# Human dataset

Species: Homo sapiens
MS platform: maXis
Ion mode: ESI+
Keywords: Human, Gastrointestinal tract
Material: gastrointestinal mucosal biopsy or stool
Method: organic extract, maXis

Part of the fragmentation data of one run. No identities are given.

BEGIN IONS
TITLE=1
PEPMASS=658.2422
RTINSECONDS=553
126.053 9
138.053 40
140.065 7
168.060 20
169.064 11
186.071 36
204.082 100
205.084 12
301.130 10
381.294 8
END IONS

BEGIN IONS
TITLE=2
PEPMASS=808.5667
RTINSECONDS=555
146.979 18
184.070 100
185.072 7
625.504 9
626.507 4
629.462 6
749.496 7
750.499 4
753.452 6
808.568 11
END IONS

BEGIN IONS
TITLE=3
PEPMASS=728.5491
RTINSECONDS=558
151.144 10
184.070 53
307.295 18
337.269 100
338.272 25
339.285 20
340.294 16
392.287 20
587.538 11
588.532 9
END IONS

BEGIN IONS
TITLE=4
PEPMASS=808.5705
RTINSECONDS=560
146.980 24
184.071 100
185.074 7
603.526 6
625.507 15
626.512 8
629.464 5
749.499 13
750.502 7
808.572 15
END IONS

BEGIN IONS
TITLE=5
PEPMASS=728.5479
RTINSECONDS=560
109.099 12
121.099 12
184.071 36
307.293 11
337.271 100
338.271 18
339.285 40
340.296 10
392.284 18
393.294 12
END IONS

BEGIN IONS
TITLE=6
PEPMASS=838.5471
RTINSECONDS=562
184.071 100
185.074 7
653.464 6
655.482 29
655.563 5
656.485 12
779.475 31
780.478 16
836.532 7
838.547 17
END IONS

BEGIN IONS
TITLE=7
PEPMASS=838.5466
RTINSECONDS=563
146.979 7
184.071 100
185.073 8
655.483 45
656.487 24
777.458 7
779.474 45
780.476 13
781.480 7
838.547 30
END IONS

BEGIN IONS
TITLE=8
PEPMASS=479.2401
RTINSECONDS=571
169.008 15
177.118 14
218.113 100
219.111 15
236.123 20
283.107 79
284.116 36
301.118 13
339.261 15
479.240 14
END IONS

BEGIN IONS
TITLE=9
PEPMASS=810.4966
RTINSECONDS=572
146.976 46
184.066 100
625.494 24
627.436 63
628.439 24
749.481 17
751.424 32
752.429 14
808.552 25
810.496 28
END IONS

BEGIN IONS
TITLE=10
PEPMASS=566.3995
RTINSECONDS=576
121.096 9
184.066 11
394.392 12
425.385 100
425.440 8
426.387 28
427.395 10
478.311 11
504.339 8
506.349 10
END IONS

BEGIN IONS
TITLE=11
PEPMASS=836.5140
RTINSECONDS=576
184.067 100
185.068 7
653.455 27
654.457 12
655.466 9
777.440 22
778.444 13
779.455 7
780.461 6
836.510 12
END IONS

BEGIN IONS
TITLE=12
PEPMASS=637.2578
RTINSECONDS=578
147.106 8
336.998 32
393.057 33
469.083 7
525.141 35
526.144 12
581.200 100
582.203 32
583.206 7
637.256 28
END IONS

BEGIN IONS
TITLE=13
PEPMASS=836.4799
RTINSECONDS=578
184.059 100
185.062 7
186.063 3
341.277 4
653.425 13
654.431 6
777.408 13
778.413 4
834.518 4
836.478 8
END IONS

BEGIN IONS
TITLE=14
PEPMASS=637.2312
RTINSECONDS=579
147.099 10
336.984 38
393.040 38
394.043 6
469.062 7
525.118 34
526.121 10
581.174 100
582.177 27
637.230 25
END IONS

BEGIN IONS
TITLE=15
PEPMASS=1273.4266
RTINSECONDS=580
525.107 4
581.163 36
582.165 9
637.218 100
638.221 33
639.223 6
END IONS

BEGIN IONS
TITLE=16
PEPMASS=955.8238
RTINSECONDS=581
336.976 3
393.031 6
525.107 9
526.110 3
581.163 69
582.166 20
583.169 4
637.218 100
638.221 31
639.223 7
END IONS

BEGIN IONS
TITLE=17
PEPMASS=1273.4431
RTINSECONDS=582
393.036 2
525.114 4
581.170 41
582.173 11
583.176 2
637.226 100
638.229 29
639.230 8
END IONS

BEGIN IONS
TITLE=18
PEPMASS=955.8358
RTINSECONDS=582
336.980 6
393.038 6
525.113 15
526.117 5
581.169 69
582.172 26
583.175 5
637.225 100
638.228 38
639.230 10
END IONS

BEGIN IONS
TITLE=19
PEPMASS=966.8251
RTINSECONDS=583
184.051 11
525.115 10
581.170 59
582.170 22
637.224 95
638.226 42
639.228 10
659.203 100
660.208 36
661.208 11
END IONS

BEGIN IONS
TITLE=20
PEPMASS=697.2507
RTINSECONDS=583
147.098 4
184.049 3
393.036 6
525.113 7
581.169 20
582.171 8
637.225 16
638.229 6
659.204 100
660.205 22
END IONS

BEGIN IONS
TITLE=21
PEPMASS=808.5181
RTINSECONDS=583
146.970 31
184.058 100
185.060 7
603.487 9
625.467 20
626.471 10
627.408 6
749.449 17
750.451 8
808.518 22
END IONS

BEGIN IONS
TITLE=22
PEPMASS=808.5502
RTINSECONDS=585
146.976 52
184.066 100
603.509 12
625.490 29
626.493 9
627.433 11
749.479 25
750.484 12
751.417 9
808.550 36
END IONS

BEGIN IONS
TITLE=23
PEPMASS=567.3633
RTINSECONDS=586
137.052 4
177.044 7
184.064 4
209.067 8
227.078 40
228.081 8
283.103 6
341.289 11
425.381 6
567.363 100
END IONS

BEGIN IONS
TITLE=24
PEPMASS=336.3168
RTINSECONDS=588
96.078 8
98.981 7
109.098 10
124.997 20
135.114 7
184.068 100
185.072 7
236.230 56
237.236 9
264.263 23
END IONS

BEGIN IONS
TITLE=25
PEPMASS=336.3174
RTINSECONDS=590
107.081 5
109.099 5
124.996 18
133.098 6
184.068 100
186.072 5
236.230 46
237.235 10
256.255 6
264.261 12
END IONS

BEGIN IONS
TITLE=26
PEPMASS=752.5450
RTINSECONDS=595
121.098 13
184.070 100
203.175 11
294.310 13
361.266 35
362.270 15
363.281 11
392.284 11
577.510 16
613.542 12
END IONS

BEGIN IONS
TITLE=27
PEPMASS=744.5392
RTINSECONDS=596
109.100 6
184.070 100
185.070 8
263.231 5
267.260 7
339.280 6
603.522 46
604.529 18
605.467 6
605.528 15
END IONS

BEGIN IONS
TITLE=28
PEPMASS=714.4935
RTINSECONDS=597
124.996 7
135.114 7
163.143 11
184.070 100
339.285 11
573.480 23
574.476 8
575.479 11
577.505 11
673.285 7
END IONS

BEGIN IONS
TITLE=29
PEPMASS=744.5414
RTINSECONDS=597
97.097 5
107.080 4
146.978 5
184.070 100
263.232 8
306.275 5
603.523 46
604.529 23
605.467 10
605.531 10
END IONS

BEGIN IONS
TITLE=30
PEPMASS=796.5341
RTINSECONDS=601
146.979 14
184.070 100
185.074 4
613.470 36
614.475 20
655.556 8
656.557 5
737.461 26
738.466 8
796.534 19
END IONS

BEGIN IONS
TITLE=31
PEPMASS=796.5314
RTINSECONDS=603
146.979 11
184.070 100
185.072 8
613.469 39
614.474 16
655.551 9
737.461 33
738.464 10
739.465 4
796.532 22
END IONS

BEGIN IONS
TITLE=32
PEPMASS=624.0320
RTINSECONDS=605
393.969 4
413.975 2
415.970 2
455.986 4
475.991 4
477.987 5
540.005 13
541.007 2
558.015 4
622.029 100
END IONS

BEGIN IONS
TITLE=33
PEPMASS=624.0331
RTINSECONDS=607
393.970 3
455.985 3
477.989 4
540.005 12
558.015 4
622.029 100
624.034 3
END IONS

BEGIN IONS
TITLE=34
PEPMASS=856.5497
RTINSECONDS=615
146.978 4
161.126 4
184.070 100
185.073 11
246.084 4
315.194 4
561.409 3
671.483 4
854.552 4
856.549 12
END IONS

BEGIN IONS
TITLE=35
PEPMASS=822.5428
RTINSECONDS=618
184.069 100
185.072 13
635.448 6
636.453 10
637.462 12
638.464 5
639.482 6
760.444 7
761.451 7
822.547 9
END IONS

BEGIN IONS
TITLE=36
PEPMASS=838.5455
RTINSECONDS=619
146.979 9
184.071 100
655.482 21
655.557 11
657.492 9
748.441 10
750.456 10
779.475 16
781.487 8
838.548 13
END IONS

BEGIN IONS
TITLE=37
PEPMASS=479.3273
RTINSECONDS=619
95.086 15
113.128 14
125.002 22
133.105 14
184.069 15
278.946 19
308.308 14
341.300 29
395.163 14
479.327 100
END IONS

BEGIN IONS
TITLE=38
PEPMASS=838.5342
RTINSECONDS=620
146.978 8
184.068 100
655.474 21
655.545 15
656.476 9
656.553 8
749.434 7
779.459 17
780.465 11
838.535 17
END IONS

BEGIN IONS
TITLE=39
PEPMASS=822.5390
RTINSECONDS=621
184.068 100
185.070 12
635.447 6
637.460 17
638.462 11
761.452 12
762.452 7
763.465 7
820.524 11
822.539 7
END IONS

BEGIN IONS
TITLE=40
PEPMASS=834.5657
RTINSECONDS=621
146.978 10
184.068 100
185.070 13
341.297 5
653.458 10
655.471 12
689.364 7
748.436 9
779.461 9
834.568 10
END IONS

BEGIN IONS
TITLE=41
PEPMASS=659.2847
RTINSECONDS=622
118.081 2
165.022 2
177.118 2
184.063 3
204.074 3
231.157 2
284.016 2
320.207 2
367.814 2
659.286 100
END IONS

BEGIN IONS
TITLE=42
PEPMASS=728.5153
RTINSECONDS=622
109.093 8
161.124 8
184.063 28
294.299 12
307.281 12
337.253 100
338.259 25
339.269 21
392.271 16
466.302 8
END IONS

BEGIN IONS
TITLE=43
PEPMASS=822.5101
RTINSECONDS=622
146.972 5
184.062 100
185.067 5
637.442 28
638.445 11
639.451 7
761.428 12
763.440 7
820.493 8
822.510 7
END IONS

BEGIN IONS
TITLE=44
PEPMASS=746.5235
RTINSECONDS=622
124.993 3
184.062 100
185.065 9
267.251 5
339.268 4
603.501 13
604.503 11
605.514 24
606.517 10
607.523 3
END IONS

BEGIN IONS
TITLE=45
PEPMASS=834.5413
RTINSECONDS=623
146.974 6
184.062 100
185.065 10
341.284 10
651.495 6
653.432 8
655.452 10
666.611 5
779.438 9
834.544 11
END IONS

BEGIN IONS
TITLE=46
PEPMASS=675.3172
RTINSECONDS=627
182.043 2
184.072 18
224.239 3
367.201 3
389.184 4
407.196 3
643.298 5
644.284 3
670.946 3
675.317 100
END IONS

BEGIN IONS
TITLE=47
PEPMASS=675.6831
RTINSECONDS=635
111.118 4
135.118 5
142.124 4
149.134 5
163.149 4
303.307 14
321.318 25
322.321 6
338.345 100
339.348 20
END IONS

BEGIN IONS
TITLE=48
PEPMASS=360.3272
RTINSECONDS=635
98.059 9
184.074 9
187.108 10
209.013 9
213.134 9
215.105 100
216.111 15
217.107 9
264.280 10
360.323 37
END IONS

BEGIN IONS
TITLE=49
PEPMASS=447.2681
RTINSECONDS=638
104.101 12
123.112 12
173.003 11
177.121 16
182.006 11
184.063 32
240.094 12
390.199 15
445.340 20
447.267 100
END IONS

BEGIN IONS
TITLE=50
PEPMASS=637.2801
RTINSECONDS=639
147.110 4
184.064 3
215.134 3
269.120 4
271.195 4
449.131 28
450.134 7
581.219 12
582.222 6
637.279 100
END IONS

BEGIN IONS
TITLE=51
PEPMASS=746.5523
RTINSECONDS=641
184.068 100
265.246 10
267.263 8
339.280 5
341.298 5
603.522 9
604.522 8
605.535 84
606.539 33
607.542 9
END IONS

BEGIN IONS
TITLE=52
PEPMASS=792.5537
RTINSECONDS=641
184.069 100
185.072 15
186.074 6
265.246 3
341.295 4
352.274 4
605.535 49
606.538 26
607.538 6
789.591 4
END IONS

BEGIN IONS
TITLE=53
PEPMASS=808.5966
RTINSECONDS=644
146.984 34
184.076 100
185.079 5
603.545 14
604.548 4
625.528 24
626.531 9
749.518 22
750.523 10
808.596 26
END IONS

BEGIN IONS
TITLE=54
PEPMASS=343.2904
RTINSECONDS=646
98.986 4
109.104 4
125.001 16
145.949 3
166.061 4
184.075 100
185.079 12
256.264 6
264.271 76
265.276 13
END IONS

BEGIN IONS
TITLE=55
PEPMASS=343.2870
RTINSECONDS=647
96.081 5
98.983 6
104.108 4
125.001 28
166.064 4
184.074 100
185.074 6
256.269 3
264.269 48
265.272 15
END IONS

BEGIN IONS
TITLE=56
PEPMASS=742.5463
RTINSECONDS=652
184.074 100
308.300 5
341.307 6
601.523 20
602.528 7
603.541 19
604.545 6
605.555 64
683.504 8
684.503 6
END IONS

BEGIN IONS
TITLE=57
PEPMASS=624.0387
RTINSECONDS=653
393.974 3
455.992 3
475.997 3
477.994 5
540.011 12
558.021 4
622.036 100
624.038 3
END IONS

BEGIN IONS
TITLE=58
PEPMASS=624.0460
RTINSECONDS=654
331.960 2
393.978 4
413.985 2
455.994 3
476.003 3
477.999 5
540.017 12
558.027 5
622.042 100
624.045 3
END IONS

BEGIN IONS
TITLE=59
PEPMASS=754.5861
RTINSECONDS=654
146.984 6
184.077 100
203.183 6
361.279 17
363.296 35
364.299 10
367.287 8
392.300 15
613.565 8
617.526 8
END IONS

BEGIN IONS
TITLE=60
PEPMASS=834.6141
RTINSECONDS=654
125.005 5
146.985 24
184.076 100
185.080 7
629.560 9
651.545 21
652.542 9
775.536 16
832.607 4
834.611 20
END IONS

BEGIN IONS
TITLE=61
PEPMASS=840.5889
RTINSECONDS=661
146.983 12
184.077 100
569.426 9
655.502 9
657.518 9
693.422 10
752.495 15
753.505 9
779.494 8
840.586 10
END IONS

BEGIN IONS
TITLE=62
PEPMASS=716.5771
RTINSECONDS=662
184.077 57
252.273 27
264.273 100
265.275 21
272.265 9
282.283 14
506.503 9
518.501 33
519.505 12
536.514 16
END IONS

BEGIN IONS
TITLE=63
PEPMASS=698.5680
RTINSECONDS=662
125.000 4
184.076 100
185.079 4
254.251 4
264.273 11
339.295 10
424.383 4
478.336 4
506.357 5
698.568 7
END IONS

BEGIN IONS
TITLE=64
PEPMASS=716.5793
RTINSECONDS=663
184.077 27
252.273 23
264.273 100
265.276 23
282.284 16
506.501 7
518.502 29
519.505 11
536.513 18
698.569 7
END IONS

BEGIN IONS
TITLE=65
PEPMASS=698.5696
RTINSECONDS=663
125.003 7
184.076 100
264.274 31
282.280 5
337.276 5
339.293 20
506.499 7
518.501 8
519.499 5
622.040 7
END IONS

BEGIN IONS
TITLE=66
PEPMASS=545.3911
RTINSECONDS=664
96.092 2
123.084 3
129.060 3
184.076 4
205.088 49
206.091 5
261.113 14
341.309 9
342.314 6
545.390 100
END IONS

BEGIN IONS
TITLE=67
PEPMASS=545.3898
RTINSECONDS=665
129.056 4
165.089 3
184.076 4
205.086 54
206.089 8
210.189 3
261.114 13
341.309 13
342.312 9
545.389 100
END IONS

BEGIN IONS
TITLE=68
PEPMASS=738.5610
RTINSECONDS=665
125.002 4
131.085 3
184.076 56
185.080 6
189.163 4
375.257 3
484.334 3
506.363 3
735.557 3
738.560 100
END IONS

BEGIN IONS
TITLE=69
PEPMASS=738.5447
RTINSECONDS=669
146.980 5
184.072 56
185.076 5
251.029 3
341.303 3
375.249 4
376.257 3
414.216 3
556.500 4
738.545 100
END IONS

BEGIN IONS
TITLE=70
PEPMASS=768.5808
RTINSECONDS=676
146.982 18
164.007 10
184.072 100
563.545 10
627.533 16
628.534 11
629.549 20
631.562 10
709.515 28
768.585 19
END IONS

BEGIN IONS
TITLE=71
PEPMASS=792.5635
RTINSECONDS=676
184.073 100
185.077 11
265.253 10
267.268 10
339.289 7
341.306 9
352.284 7
605.552 95
606.555 42
607.557 15
END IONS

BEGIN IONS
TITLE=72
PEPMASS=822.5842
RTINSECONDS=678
184.078 100
185.081 5
639.514 17
640.517 8
641.524 4
761.498 2
763.508 15
764.515 7
765.519 4
822.581 12
END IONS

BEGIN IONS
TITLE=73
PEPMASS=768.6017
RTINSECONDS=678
125.003 8
146.985 23
184.078 100
185.081 9
563.556 11
605.566 9
627.549 11
709.531 15
710.539 13
768.607 27
END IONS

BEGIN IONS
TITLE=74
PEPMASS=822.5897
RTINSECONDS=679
146.987 3
184.079 100
185.081 6
639.517 24
640.520 7
641.528 3
763.513 18
764.517 8
765.518 3
822.591 8
END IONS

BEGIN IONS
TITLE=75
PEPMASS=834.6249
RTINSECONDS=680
146.986 17
184.079 100
185.083 6
629.569 6
651.556 16
652.558 6
775.549 11
776.552 7
777.554 3
834.628 12
END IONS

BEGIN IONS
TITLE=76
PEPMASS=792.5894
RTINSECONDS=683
184.079 92
185.082 7
264.276 12
265.262 8
339.300 10
341.318 7
352.296 9
605.571 100
606.573 48
607.576 12
END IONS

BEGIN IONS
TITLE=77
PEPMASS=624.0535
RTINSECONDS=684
393.982 3
413.990 2
415.985 2
456.001 2
476.008 3
478.004 6
540.023 13
558.034 4
622.050 100
624.054 3
END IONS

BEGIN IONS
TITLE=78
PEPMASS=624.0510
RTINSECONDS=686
393.981 3
413.989 2
415.981 2
456.000 3
476.004 3
478.003 5
540.020 13
558.031 4
622.048 100
624.050 3
END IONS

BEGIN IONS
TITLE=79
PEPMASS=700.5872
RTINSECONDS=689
184.077 42
252.273 15
256.269 4
264.274 100
265.278 23
282.284 15
339.298 3
502.509 6
520.520 16
521.523 6
END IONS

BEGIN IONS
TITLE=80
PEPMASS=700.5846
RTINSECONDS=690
184.076 53
252.273 11
264.273 100
265.276 24
282.283 14
339.295 4
502.508 4
520.517 13
521.520 5
682.573 7
END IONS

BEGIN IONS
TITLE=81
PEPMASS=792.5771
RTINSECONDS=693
146.984 4
184.077 100
185.080 8
267.275 4
339.299 4
341.311 6
352.292 6
605.565 57
606.567 27
607.570 6
END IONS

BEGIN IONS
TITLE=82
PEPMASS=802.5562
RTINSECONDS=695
146.985 54
184.078 100
313.281 9
597.502 13
619.485 70
620.487 29
621.491 6
743.480 48
744.484 21
802.555 44
END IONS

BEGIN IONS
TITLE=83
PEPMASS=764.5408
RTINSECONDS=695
146.984 6
184.077 100
185.080 13
337.281 17
338.282 6
582.562 8
623.517 30
624.522 13
625.529 7
709.536 7
END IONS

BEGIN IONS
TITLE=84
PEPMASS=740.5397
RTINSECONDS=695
184.077 82
306.287 10
313.279 18
337.281 21
597.502 24
598.503 17
599.516 100
600.521 49
601.533 17
603.547 16
END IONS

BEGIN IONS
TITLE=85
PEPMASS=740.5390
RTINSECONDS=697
147.122 12
184.077 100
263.243 20
313.282 12
337.280 10
597.499 9
599.516 97
600.520 45
601.527 16
603.544 12
END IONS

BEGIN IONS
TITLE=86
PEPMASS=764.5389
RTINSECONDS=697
184.077 100
185.080 14
337.281 12
339.296 10
467.382 6
621.505 5
623.516 41
624.518 20
625.521 7
709.528 6
END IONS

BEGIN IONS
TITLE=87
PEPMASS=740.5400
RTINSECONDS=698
123.118 9
146.984 15
184.077 100
185.081 14
263.241 12
306.286 11
597.501 12
599.515 81
600.521 30
603.550 21
END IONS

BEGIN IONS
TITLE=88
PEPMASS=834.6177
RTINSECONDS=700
146.985 14
184.078 100
185.079 9
502.340 4
629.564 4
651.548 12
652.550 5
775.546 10
776.547 4
834.620 14
END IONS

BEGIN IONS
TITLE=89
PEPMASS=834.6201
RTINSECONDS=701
125.002 4
146.987 15
184.078 100
185.081 7
630.574 4
651.549 9
652.554 6
775.547 6
776.549 5
834.621 10
END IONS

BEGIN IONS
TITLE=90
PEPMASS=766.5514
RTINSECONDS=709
146.985 26
184.077 100
185.082 6
583.482 17
623.515 41
624.520 21
707.475 11
708.481 6
709.528 6
766.553 15
END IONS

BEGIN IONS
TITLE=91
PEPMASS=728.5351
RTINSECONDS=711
146.984 32
184.077 100
185.078 3
523.481 11
524.486 5
545.464 12
546.467 5
669.459 13
670.461 5
728.536 17
END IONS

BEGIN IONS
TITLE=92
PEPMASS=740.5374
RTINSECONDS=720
105.071 5
184.076 68
203.182 9
239.241 8
313.280 52
314.281 17
330.286 7
599.515 100
600.520 45
601.521 13
END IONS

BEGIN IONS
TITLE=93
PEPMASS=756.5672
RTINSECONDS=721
146.984 20
184.077 100
185.079 5
549.497 8
550.499 4
571.478 11
572.483 4
695.476 12
696.479 5
754.550 13
END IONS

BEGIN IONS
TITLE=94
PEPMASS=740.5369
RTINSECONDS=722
184.076 22
203.182 8
239.241 7
313.279 57
314.283 10
330.284 10
361.279 6
599.515 100
600.518 46
601.520 10
END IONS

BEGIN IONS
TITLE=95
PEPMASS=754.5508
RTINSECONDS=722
146.984 50
184.077 100
549.497 18
550.501 6
570.533 6
571.479 28
572.482 12
695.473 24
696.477 11
754.549 37
END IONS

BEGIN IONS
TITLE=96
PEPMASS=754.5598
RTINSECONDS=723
146.986 34
184.079 100
361.285 5
549.504 11
550.508 6
571.488 19
572.489 8
695.483 17
696.491 7
754.561 17
END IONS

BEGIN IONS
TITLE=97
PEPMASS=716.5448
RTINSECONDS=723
184.079 29
239.244 6
263.244 8
306.289 7
313.282 5
575.522 100
576.524 44
577.523 12
713.515 6
716.538 5
END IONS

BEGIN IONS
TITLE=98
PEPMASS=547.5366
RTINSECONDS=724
210.192 100
211.196 12
212.198 2
227.219 27
228.223 6
530.508 5
547.538 4
END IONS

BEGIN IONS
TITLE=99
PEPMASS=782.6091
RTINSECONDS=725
125.006 6
184.085 100
185.085 19
782.608 21
END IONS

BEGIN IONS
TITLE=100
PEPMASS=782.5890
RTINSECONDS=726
104.109 2
125.002 16
166.065 2
184.081 100
185.080 48
186.081 7
496.349 3
782.586 28
END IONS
